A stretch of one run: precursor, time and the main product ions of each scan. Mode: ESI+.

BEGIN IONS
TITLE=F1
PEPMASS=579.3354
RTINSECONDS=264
87.0473 182
89.0636 290
117.0903 169
121.1008 180
133.0843 789
135.0896 155
148.1042 153
155.0988 221
177.1102 611
190.1134 182
242.9774 169
243.1550 155
307.1621 157
309.1963 221
365.1920 182
399.2618 166
403.2676 173
520.2038 153
541.3906 169
569.3163 157
577.3251 531
579.3410 999
END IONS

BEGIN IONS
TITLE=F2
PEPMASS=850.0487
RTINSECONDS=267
81.0318 80
157.1052 108
195.1064 104
199.1508 75
219.1333 107
236.9595 75
237.9495 70
299.1595 85
299.2104 83
299.9252 78
319.9343 109
328.9769 73
389.2319 68
407.2031 79
465.2797 78
513.2864 74
519.2534 86
583.9817 94
675.9816 343
808.0028 999
808.9990 178
850.0532 689
END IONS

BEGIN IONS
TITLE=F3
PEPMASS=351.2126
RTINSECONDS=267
96.0891 130
147.1198 97
162.0955 106
170.0728 134
183.0968 93
184.0689 48
186.1323 90
233.0867 80
277.0775 80
284.1892 141
285.0761 73
291.1103 64
297.1586 66
317.2289 82
319.2984 115
327.1649 119
335.2021 123
349.1664 79
349.1933 344
349.2438 91
349.2744 90
351.2098 999
END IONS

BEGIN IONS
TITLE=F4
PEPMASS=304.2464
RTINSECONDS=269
87.0500 137
97.0998 106
143.1053 98
177.0923 101
207.1431 86
212.0862 72
216.0938 93
263.1979 88
286.1382 57
287.1899 60
288.1548 73
304.2464 999
END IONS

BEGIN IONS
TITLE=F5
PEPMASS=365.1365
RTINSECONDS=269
159.1127 108
167.0685 190
177.1097 172
179.0645 107
197.0484 70
209.0747 91
235.1320 93
243.1819 75
253.0794 73
279.1924 70
301.1136 69
324.1872 47
325.0993 39
327.2037 115
329.1626 51
341.8160 50
347.2168 88
347.3142 60
359.2362 53
363.1696 129
363.1940 117
365.1347 999
END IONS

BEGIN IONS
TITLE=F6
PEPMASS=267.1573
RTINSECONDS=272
111.0801 137
167.1062 135
172.0797 140
195.1116 135
209.1143 77
210.1270 92
249.1401 206
251.1434 130
265.2156 127
267.1553 999
END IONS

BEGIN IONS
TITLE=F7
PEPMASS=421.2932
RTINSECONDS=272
99.0777 72
123.0412 78
127.0678 51
142.9460 61
171.0965 66
183.1260 50
185.1357 79
249.1441 58
249.1668 55
274.1024 62
278.1651 59
297.0407 56
304.1439 58
307.1900 52
311.1878 51
315.1507 49
337.1103 48
357.2099 52
403.2854 108
419.2361 256
419.2770 168
421.2940 999
END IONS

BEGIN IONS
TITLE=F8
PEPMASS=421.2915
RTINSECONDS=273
109.1006 51
133.0862 61
164.9262 45
179.1496 67
193.0870 68
205.0815 46
209.0380 42
211.1364 63
227.0741 58
247.0912 45
251.1630 46
263.1201 44
273.1447 32
311.0768 35
359.2267 39
363.1706 34
364.2202 38
386.2600 42
402.2783 40
419.2071 81
419.2576 160
421.2911 999
END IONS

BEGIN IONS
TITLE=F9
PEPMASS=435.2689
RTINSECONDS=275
134.0887 85
166.0617 173
177.1269 161
193.0824 85
198.9856 95
205.1298 147
207.1459 90
224.0275 112
225.1916 142
233.1457 140
276.1647 88
277.1852 106
319.1956 99
333.2048 85
343.2438 117
377.1504 108
417.2589 122
418.2840 88
420.2494 86
431.2487 85
433.2594 215
435.2696 999
END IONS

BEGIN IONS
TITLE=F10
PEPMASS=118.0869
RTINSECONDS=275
118.0879 999
118.1255 164
END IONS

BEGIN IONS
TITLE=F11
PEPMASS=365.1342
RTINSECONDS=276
125.0941 82
145.0456 75
167.0682 96
171.1178 77
173.1301 81
189.0236 88
201.1262 69
206.1284 69
223.1386 82
233.1510 83
238.1151 60
239.1252 69
240.2301 173
252.1237 85
261.1536 91
264.2191 81
272.1440 59
307.2788 61
328.2192 70
331.0447 65
363.2489 94
365.1320 999
END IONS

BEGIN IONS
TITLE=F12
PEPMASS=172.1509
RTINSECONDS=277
114.0859 46
128.1069 999
129.1094 310
142.1202 369
144.1250 176
156.1342 57
161.1264 124
168.1324 111
170.1542 105
172.1543 329
END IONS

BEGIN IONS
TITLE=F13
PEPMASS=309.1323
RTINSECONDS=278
133.0610 794
149.1320 530
162.0587 686
208.1060 975
229.0800 698
235.0790 999
255.2107 397
277.2280 589
285.0685 409
292.2430 614
307.1524 698
END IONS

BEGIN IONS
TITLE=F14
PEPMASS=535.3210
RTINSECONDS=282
137.0970 111
153.0997 152
184.0727 578
185.0683 115
235.1378 162
246.1094 119
277.1750 111
307.1537 123
320.1444 115
335.2238 162
361.1712 166
393.2433 204
403.2412 125
433.2570 115
435.2682 127
477.2357 121
494.1529 127
517.3381 123
518.3109 184
533.3013 437
533.3799 123
535.3268 999
END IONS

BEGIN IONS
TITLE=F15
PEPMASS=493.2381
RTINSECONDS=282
95.0889 127
127.0778 102
159.0736 114
167.1037 150
168.0711 114
171.1189 101
177.1091 120
183.0979 101
194.1239 104
201.1451 108
225.1000 117
246.1362 107
249.1104 167
271.1218 105
273.1685 120
275.1683 130
293.1417 105
309.1703 97
490.3331 97
491.2643 169
491.3180 107
493.2377 999
END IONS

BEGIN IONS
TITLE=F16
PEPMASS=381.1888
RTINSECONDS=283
97.1008 84
101.0970 63
123.1223 81
137.0964 84
158.9845 68
161.1285 92
165.0934 61
172.0962 59
211.0773 77
239.1702 59
261.1420 63
266.1670 68
307.2006 58
321.1635 109
323.2131 77
331.2225 67
339.1514 90
347.2227 101
362.2736 78
379.1743 98
379.2052 98
381.1888 999
END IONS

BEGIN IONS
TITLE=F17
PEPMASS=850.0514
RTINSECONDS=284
105.0657 73
167.0718 72
194.1071 71
209.1405 72
232.9159 64
236.9608 86
243.1357 67
247.1449 84
248.0043 81
252.1433 74
278.1316 69
278.8855 86
313.2078 78
319.9387 94
359.9518 76
451.9562 87
493.2765 94
563.9617 124
675.9790 105
807.9978 999
809.0052 128
850.0452 447
END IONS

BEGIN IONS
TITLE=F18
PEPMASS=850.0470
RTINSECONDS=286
131.0888 229
175.1035 100
183.0700 112
199.1233 115
225.9315 99
227.9235 178
257.9308 90
258.9672 98
299.9267 112
317.1718 105
335.2039 127
339.9414 89
436.2809 102
460.9965 98
479.1933 95
543.9648 119
675.9882 200
807.9950 999
808.9966 301
848.4890 111
848.5345 106
850.0377 644
END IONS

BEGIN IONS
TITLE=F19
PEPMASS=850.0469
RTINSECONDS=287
81.0328 122
133.0848 126
167.0849 159
177.0886 180
212.1142 148
219.1389 180
221.1184 135
249.1179 122
249.9786 122
299.9262 210
413.0814 172
419.2331 141
460.9900 159
543.9631 141
563.9637 161
599.3265 144
647.3821 150
675.7662 129
675.9638 326
807.9942 919
809.0026 429
850.0388 999
END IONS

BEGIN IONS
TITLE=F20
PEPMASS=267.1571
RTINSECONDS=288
131.0662 149
171.1318 159
173.0929 144
233.1530 223
247.1288 30
249.1942 149
263.9761 129
265.1469 206
267.1546 999
END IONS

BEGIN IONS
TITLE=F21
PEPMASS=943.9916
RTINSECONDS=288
157.0998 229
204.1052 187
225.1436 154
233.0765 301
247.1363 206
257.1692 203
278.0652 203
312.2533 229
319.6801 167
335.1745 170
350.2210 170
391.1213 229
421.1442 157
428.2917 174
430.2690 170
495.7631 157
507.7658 265
527.2109 160
533.2894 170
783.3059 157
924.5471 183
943.9985 999
END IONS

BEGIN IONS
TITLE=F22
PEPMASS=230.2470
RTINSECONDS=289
187.1317 101
230.2446 999
END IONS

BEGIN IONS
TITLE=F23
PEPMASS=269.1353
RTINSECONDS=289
95.0834 75
113.0985 277
133.1012 243
165.9717 52
181.1583 165
194.1636 258
195.1062 195
197.1536 131
209.1191 228
211.2009 576
213.0395 153
229.2156 146
229.7570 75
235.2042 187
251.1923 363
251.2303 206
265.0708 187
267.1598 326
269.1351 999
END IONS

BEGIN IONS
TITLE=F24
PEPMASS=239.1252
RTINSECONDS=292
123.0447 93
161.1301 120
162.9836 76
163.0714 169
164.0741 163
179.1059 89
181.0861 95
185.1295 98
237.1889 55
239.1273 999
END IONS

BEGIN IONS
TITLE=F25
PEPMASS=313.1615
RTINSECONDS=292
80.9514 22
111.0364 16
115.0575 17
125.0964 17
149.0581 162
171.0987 15
186.0097 16
195.1336 27
217.1606 29
227.1391 22
231.2129 18
237.1515 26
238.1180 18
253.1808 22
266.0799 24
266.9001 22
271.1325 18
275.1739 24
275.2033 18
293.2098 26
311.1817 26
313.1630 999
END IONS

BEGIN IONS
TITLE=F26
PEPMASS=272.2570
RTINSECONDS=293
104.0685 42
173.1463 61
213.0450 59
254.2448 194
255.1796 40
255.2492 73
269.0103 43
272.2548 999
END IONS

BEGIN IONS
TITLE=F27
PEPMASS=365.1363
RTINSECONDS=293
119.0742 53
128.1126 67
131.0844 56
160.0501 74
166.0856 50
171.1382 999
172.1020 51
172.1403 52
179.0599 53
191.1002 47
192.1082 59
195.1401 56
209.1551 64
264.2242 56
305.1773 47
325.1801 62
349.1850 42
363.2098 118
365.1391 847
END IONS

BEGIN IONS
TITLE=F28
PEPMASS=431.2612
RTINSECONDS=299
93.0689 191
99.0443 227
163.0793 246
181.0891 218
211.9281 249
212.9308 246
226.2171 197
229.9404 381
231.0950 148
241.1843 145
261.1119 237
263.1238 200
305.0057 157
335.1241 200
341.9702 175
348.0983 184
355.2452 206
366.1053 154
390.1204 178
395.0313 304
429.2220 166
431.2668 999
END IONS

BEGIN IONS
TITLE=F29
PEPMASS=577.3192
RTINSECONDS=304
171.1366 27
211.1224 39
234.0926 22
239.2333 24
249.1426 25
252.0983 32
287.2042 42
310.2002 32
363.2067 44
365.1346 23
367.1971 28
394.2249 28
419.2493 31
435.2132 25
443.1628 24
451.2152 28
499.2747 35
519.3121 85
543.3612 30
575.3026 42
575.3633 35
577.3174 999
END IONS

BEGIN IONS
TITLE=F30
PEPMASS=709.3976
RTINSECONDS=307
92.0588 28
113.0249 43
127.0757 29
151.1187 42
171.1419 35
177.0636 42
177.1091 45
189.1103 33
231.0900 28
275.1045 43
284.1895 32
307.1536 39
367.1529 38
388.2502 28
398.2631 31
461.2476 57
506.9143 33
621.3253 37
651.3861 42
652.3857 35
707.3882 34
709.3973 999
END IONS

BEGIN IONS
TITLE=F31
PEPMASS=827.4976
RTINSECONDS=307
149.0959 77
157.0643 62
159.1250 45
167.0985 53
191.1089 50
221.1260 58
227.1428 54
253.1497 55
265.1938 63
285.1891 71
302.1448 47
367.2642 52
385.2339 68
482.2853 52
515.1911 58
515.3242 49
517.1879 51
537.3264 48
587.2978 50
809.4380 46
825.4718 55
827.4974 999
END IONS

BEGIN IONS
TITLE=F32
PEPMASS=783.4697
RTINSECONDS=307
185.1202 370
192.0884 247
194.1261 275
203.1431 206
211.1185 263
227.1174 247
289.0929 280
367.2054 210
427.1707 214
429.1649 288
445.2416 238
568.3202 263
599.2134 243
605.2623 259
607.3535 263
610.4641 234
618.3299 271
661.4610 214
662.3079 226
707.4619 226
779.5053 255
783.4615 999
END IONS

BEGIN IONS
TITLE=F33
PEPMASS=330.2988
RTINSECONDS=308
87.0419 347
119.0790 143
149.0549 199
193.1245 130
209.1827 157
233.1488 118
237.0733 102
251.1679 148
262.2512 123
277.2675 118
283.0829 102
294.2774 999
295.2250 130
295.2574 257
307.2065 143
311.1962 116
312.2575 150
312.2818 176
312.3113 127
313.2839 146
319.1091 113
330.2955 525
END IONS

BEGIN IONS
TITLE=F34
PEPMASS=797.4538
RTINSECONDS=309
97.0579 144
159.0789 146
168.1083 126
173.1015 116
175.0953 118
185.1057 136
211.1445 112
230.2481 114
245.1305 104
265.1505 108
279.1625 110
325.1689 130
349.0990 124
375.2130 118
429.2045 122
439.1996 110
462.1341 118
471.1784 106
473.1832 108
480.3344 110
495.2158 104
797.4426 999
END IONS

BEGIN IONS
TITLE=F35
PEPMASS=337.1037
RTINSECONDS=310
91.0474 47
93.0692 41
113.0559 33
141.0866 36
209.1139 39
237.1549 60
239.0858 34
239.1858 37
239.9498 27
255.2327 46
277.0970 27
279.1784 36
290.1988 41
292.2509 23
299.1729 42
318.2082 28
319.2349 43
327.6627 52
335.1332 21
335.1763 40
335.2165 108
337.0988 999
END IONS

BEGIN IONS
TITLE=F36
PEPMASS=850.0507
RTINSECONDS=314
119.0839 98
281.1405 63
415.2105 328
416.2155 62
417.2184 44
432.2332 99
433.2485 65
437.1927 999
438.1935 217
675.9819 70
807.9980 676
808.9995 99
850.0430 251
END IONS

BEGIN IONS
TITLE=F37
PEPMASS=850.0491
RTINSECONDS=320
543.9714 66
548.7875 45
563.9683 54
675.9709 81
807.9998 999
809.0168 135
810.0406 47
850.0433 432
END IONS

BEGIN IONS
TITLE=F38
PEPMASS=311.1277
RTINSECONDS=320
95.0843 578
151.1129 590
158.9261 602
165.1208 132
195.1658 217
202.1346 986
205.1185 602
209.1171 469
227.0460 445
235.1271 542
236.1341 469
245.2289 481
259.1992 397
277.2081 505
287.0728 505
291.1919 529
293.2142 999
309.2615 493
END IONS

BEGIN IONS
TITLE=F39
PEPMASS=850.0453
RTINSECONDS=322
86.0979 60
124.0907 80
234.9685 60
248.9166 63
299.9391 61
315.9463 54
320.9323 55
321.1691 63
427.2588 56
451.9641 54
495.3458 55
515.9686 60
523.9628 70
563.9582 113
675.9775 185
676.0364 62
677.0268 60
693.9742 79
694.9979 57
808.0013 999
809.0026 225
850.0386 385
END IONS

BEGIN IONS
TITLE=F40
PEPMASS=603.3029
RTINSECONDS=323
125.1009 160
133.0812 132
143.0338 506
145.0502 422
177.1153 289
225.0056 657
229.2163 501
251.0215 134
273.2436 316
283.1714 284
313.0549 243
335.1842 124
357.0812 380
358.0855 110
379.3038 319
423.3270 507
445.1407 259
463.1490 586
464.1594 150
559.2489 175
559.2812 126
603.3044 999
END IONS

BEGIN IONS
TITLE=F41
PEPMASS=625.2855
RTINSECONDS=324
305.1488 47
373.9700 38
387.1552 64
445.3128 826
446.3164 176
455.9774 40
499.3252 53
527.3153 941
528.3228 368
529.3201 86
540.0059 44
545.3307 297
546.3353 54
547.3311 55
622.0312 331
623.0262 145
625.2849 999
END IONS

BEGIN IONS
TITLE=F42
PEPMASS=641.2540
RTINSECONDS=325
127.0778 218
151.1170 213
154.1326 166
157.0807 204
168.1086 204
171.0805 224
171.1131 198
220.1277 210
277.0967 379
303.1796 280
322.2035 157
329.2033 163
337.1050 615
340.1249 210
399.2068 239
461.2939 184
552.3412 189
579.2698 250
597.2679 312
598.2689 411
639.2903 629
641.2568 999
END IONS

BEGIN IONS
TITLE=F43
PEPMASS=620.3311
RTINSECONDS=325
177.1162 251
204.9757 294
206.9680 294
225.0075 519
225.9330 265
248.9161 254
250.9098 330
261.1828 304
269.9436 369
303.1952 283
307.1470 662
309.1727 412
312.9279 294
321.1470 487
337.1040 999
361.2768 279
393.9701 362
395.9611 573
455.9806 534
539.9974 455
617.4061 498
620.3261 745
END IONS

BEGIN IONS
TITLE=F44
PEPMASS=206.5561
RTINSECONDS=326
105.0321 999
106.0364 446
151.0804 143
160.9889 143
179.0023 283
179.1040 176
179.9990 57
194.9759 101
197.0182 288
END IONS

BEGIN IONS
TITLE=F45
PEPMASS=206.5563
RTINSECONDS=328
105.0349 999
136.9697 157
160.9957 115
179.0026 170
188.0676 73
194.9797 152
195.0117 155
195.0454 163
197.0123 123
END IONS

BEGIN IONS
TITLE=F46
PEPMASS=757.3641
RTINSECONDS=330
109.1021 55
151.0770 41
221.1374 65
307.1922 45
577.3943 999
578.3900 289
659.3967 569
660.3979 307
677.4060 122
678.4155 117
754.4819 45
755.3580 100
757.3637 878
END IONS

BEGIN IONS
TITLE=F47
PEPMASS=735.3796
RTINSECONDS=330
143.0302 189
145.0502 257
177.1087 366
178.1100 166
185.1849 191
206.9948 716
225.0070 874
226.0097 204
229.2176 511
273.2398 397
275.1248 181
313.0699 164
333.1779 204
357.0854 166
379.3053 185
401.1068 212
534.3780 189
555.4166 382
691.3221 193
692.3287 251
733.4044 257
735.3797 999
END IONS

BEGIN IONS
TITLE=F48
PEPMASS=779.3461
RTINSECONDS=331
143.0310 75
199.0981 72
206.9880 91
225.0017 126
229.2169 184
273.2411 188
283.2210 67
357.0853 93
401.1167 97
493.4059 73
559.3765 84
577.3850 128
599.4149 74
631.4083 492
632.4063 107
640.2575 75
693.9850 162
735.3581 679
736.3619 265
737.3534 194
777.5206 81
779.3496 999
END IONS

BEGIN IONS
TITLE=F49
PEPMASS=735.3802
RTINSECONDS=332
133.0921 480
145.0458 534
149.1405 697
171.1381 651
177.1138 472
179.0014 689
202.1579 596
209.1189 496
225.1542 689
227.0033 612
268.1171 511
279.2125 503
313.0607 480
317.1617 550
357.0865 999
375.1960 651
385.1713 627
514.2581 519
587.3940 558
657.3793 480
721.4296 519
733.4526 829
END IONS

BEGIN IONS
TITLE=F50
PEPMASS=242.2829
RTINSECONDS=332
124.1176 201
139.0668 213
183.0983 183
183.1724 238
200.0836 180
205.1932 168
223.1933 143
225.1480 171
242.2812 999
END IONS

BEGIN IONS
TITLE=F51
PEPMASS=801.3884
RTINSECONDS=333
91.0584 68
166.0942 75
234.0677 64
242.2746 65
287.1474 74
331.2232 64
358.0970 65
413.1882 73
453.1649 74
567.3184 74
577.3328 66
621.4146 334
622.4298 114
623.4368 64
703.4233 521
704.4211 165
705.4150 144
713.3356 65
722.4271 73
763.5046 102
798.4939 77
801.3951 999
END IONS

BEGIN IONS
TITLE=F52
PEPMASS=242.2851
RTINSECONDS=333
107.0849 141
125.0939 144
139.1160 186
201.1698 139
205.2092 141
207.1327 141
225.1513 233
242.2866 999
END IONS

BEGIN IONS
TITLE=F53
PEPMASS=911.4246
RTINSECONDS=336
143.0328 176
171.1161 105
185.1841 112
207.0986 83
225.0008 93
229.2127 90
313.0442 108
321.1653 82
510.2313 108
519.3316 82
529.2837 93
535.2852 106
622.2294 94
709.4559 153
763.4823 425
764.4612 93
867.4298 734
868.4486 354
870.4514 109
890.4492 198
891.4473 132
911.4232 999
END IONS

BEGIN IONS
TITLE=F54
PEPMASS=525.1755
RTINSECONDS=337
91.0523 214
95.0813 229
101.0714 289
107.0809 282
111.0828 237
165.1608 214
167.1058 214
177.1092 195
184.0676 282
199.1500 244
226.9930 237
227.1041 229
227.2049 207
231.1503 207
234.1129 263
287.0623 289
350.1833 207
429.2062 244
473.2769 402
505.3559 214
523.2773 289
525.1728 999
END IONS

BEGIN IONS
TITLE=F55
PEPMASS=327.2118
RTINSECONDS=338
95.0872 73
111.1147 112
133.0852 110
153.1240 58
171.1033 54
184.1450 106
209.0198 18
209.1831 86
236.1725 83
244.0306 95
261.1053 48
261.2248 133
268.2455 48
269.9854 121
282.2751 67
284.2700 74
285.2831 85
297.1971 50
303.2855 74
311.2179 58
325.2315 95
327.2156 999
END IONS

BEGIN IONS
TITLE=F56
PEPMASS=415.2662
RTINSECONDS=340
89.0582 62
95.0491 50
97.0642 35
109.1034 38
113.0605 33
123.1224 44
133.0830 87
134.1048 43
135.1181 46
146.0843 53
154.1323 54
175.0957 55
177.1111 179
199.1694 612
201.1736 41
247.1816 40
265.1631 60
290.1663 41
365.1612 33
366.3002 50
413.2607 37
415.2651 999
END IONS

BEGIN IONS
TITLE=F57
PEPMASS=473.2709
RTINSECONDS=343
96.0911 28
145.0968 25
175.1012 23
177.1072 25
187.0254 31
239.0980 20
239.1505 31
303.1418 23
317.1503 22
319.1381 84
354.2749 20
368.1153 36
393.3345 27
405.1517 30
408.1718 21
410.1647 22
415.2596 22
416.2690 21
435.2779 22
471.2618 21
471.3297 24
473.2707 999
END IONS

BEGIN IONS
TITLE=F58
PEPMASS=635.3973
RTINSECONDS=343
93.0704 97
122.1011 88
147.1126 64
157.0838 66
200.1740 66
249.1509 64
255.1371 93
261.1799 64
293.2049 115
321.1665 103
325.2820 68
343.2193 69
355.1509 114
359.2100 87
361.2092 63
395.2198 74
487.3510 106
525.2990 79
615.3890 88
633.3130 73
633.3694 97
635.3907 999
END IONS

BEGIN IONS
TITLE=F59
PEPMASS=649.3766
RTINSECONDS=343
103.0368 17
175.1086 32
177.1167 17
183.1027 17
206.0882 27
221.1456 17
265.2018 16
302.2988 19
319.1330 22
332.1559 19
337.1022 40
357.1399 16
358.2050 22
479.2384 31
505.4605 24
529.3568 35
591.3666 105
592.3621 20
593.3878 26
633.3499 16
647.4144 82
649.3732 999
END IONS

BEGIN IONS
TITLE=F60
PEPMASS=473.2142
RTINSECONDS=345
89.0394 65
113.0569 45
132.0730 57
141.0939 65
141.1674 62
165.0901 54
217.1024 53
223.1603 47
227.2000 69
263.2402 55
290.2201 62
291.2017 52
315.2380 45
355.1522 48
359.2688 50
393.3244 111
403.2380 47
413.2831 78
439.3165 51
454.3407 49
471.3156 60
473.2144 999
END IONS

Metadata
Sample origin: Homo sapiens
Mass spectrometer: maXis
Study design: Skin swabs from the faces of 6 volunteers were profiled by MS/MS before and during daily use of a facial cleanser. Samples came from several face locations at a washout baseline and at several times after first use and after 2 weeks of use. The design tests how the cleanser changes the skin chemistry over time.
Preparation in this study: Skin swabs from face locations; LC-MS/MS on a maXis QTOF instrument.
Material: facial skin swab
Treatment: Colgate facial cleanser
Time: day 1, 8 hours after first use
Title: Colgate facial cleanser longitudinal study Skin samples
